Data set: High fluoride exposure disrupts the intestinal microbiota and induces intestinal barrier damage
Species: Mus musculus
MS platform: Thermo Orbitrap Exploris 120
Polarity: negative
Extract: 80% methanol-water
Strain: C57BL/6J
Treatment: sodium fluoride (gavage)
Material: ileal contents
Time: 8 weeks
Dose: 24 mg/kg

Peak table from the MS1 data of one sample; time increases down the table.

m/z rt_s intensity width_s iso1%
215.032 438 6.4e5 4 -
409.224 438 5.7e5 6 -
574.451 438 5.3e5 3 -
481.352 438 5.1e5 3 32
604.493 438 4.7e5 3 52
413.224 438 4.7e5 6 -
454.268 438 4.4e5 1 -
495.314 438 4.4e5 8 -
118.927 439 2.5e6 4 -
100.938 439 1.4e6 6 -
100.930 439 1.2e6 6 -
507.272 439 9.4e5 11 28
416.073 439 8.9e5 4 -
451.378 439 8.5e5 7 -
375.133 439 8.4e5 5 -
230.053 439 8.2e5 4 -
187.941 439 7.2e5 6 -
453.265 439 6.6e5 5 -
658.525 439 6.2e5 3 -
477.281 439 5.1e5 4 -
100.939 439 5.0e5 7 -
229.937 439 4.6e5 3 -
602.481 439 4.5e5 3 -
616.462 439 4.4e5 3 -
419.329 439 4.3e5 3 -
635.415 439 8.1e5 3 -
837.514 439 6.6e5 5 -
232.931 439 5.4e5 5 -
84.938 439 4.8e5 5 -
558.465 439 4.4e5 4 48
418.070 439 7.3e5 4 -
602.445 439 5.5e5 3 -
374.131 439 3.5e6 4 -
594.395 439 2.0e6 4 43
376.128 439 1.2e6 4 -
449.363 439 4.2e5 5 -
637.431 440 7.0e5 3 33
623.452 440 5.4e5 5 -
255.232 440 4.8e5 5 -
607.421 440 3.5e6 5 44
597.392 441 7.5e5 4 39
257.856 442 7.0e5 4 -
403.163 443 8.8e5 3 24
262.911 443 4.4e5 4 -
98.939 443 3.1e6 3 -
260.916 443 1.0e6 4 -
292.853 443 5.1e5 3 -
613.234 443 4.4e5 4 -
551.093 443 1.2e6 3 22
408.846 443 1.1e6 3 -
332.826 444 1.3e6 3 -
330.830 444 1.1e6 3 -
410.841 444 8.0e5 3 15
699.024 444 6.4e5 2 27
150.934 444 5.9e5 3 -
558.772 444 5.2e5 2 -
150.916 444 4.4e5 3 -
494.778 444 1.4e6 2 12
642.708 444 7.6e5 2 26
440.782 444 7.1e5 5 -
296.869 444 6.5e5 3 -
442.779 444 5.8e5 3 20
480.756 444 5.8e5 3 -
556.777 444 4.6e5 3 -
148.919 444 2.7e6 3 -
638.715 444 2.0e6 2 22
148.939 444 1.6e6 3 -
636.719 444 1.4e6 2 17
104.929 444 1.3e6 3 -
334.822 444 6.0e5 3 -
516.709 444 5.9e5 3 35
130.939 444 5.7e5 3 -
626.224 444 5.5e5 3 43
298.864 444 4.8e5 3 -
102.933 444 2.8e6 3 -
366.783 444 1.6e6 3 13
337.862 444 1.0e6 2 -
196.921 444 7.0e5 3 -
90.933 444 6.9e5 3 -
485.792 444 4.5e5 2 -
370.775 444 4.2e5 3 -
91.004 445 2.2e6 5 -
322.886 445 1.8e6 2 -
470.816 445 8.9e5 2 -
324.882 445 7.1e5 1 -
351.866 445 7.0e5 4 15
472.812 445 7.0e5 2 -
176.859 445 6.4e5 5 20
220.849 445 6.3e5 6 23
189.931 445 6.0e5 2 -
514.713 445 5.5e5 3 -
174.956 445 2.2e6 2 -
218.853 445 1.9e6 8 -
362.874 445 1.5e6 5 26
323.872 445 5.7e5 4 -
486.788 445 1.5e6 2 25
174.864 445 1.5e6 6 -
384.160 445 1.1e6 2 29
634.719 445 4.2e5 2 -
599.319 446 2.9e6 5 31
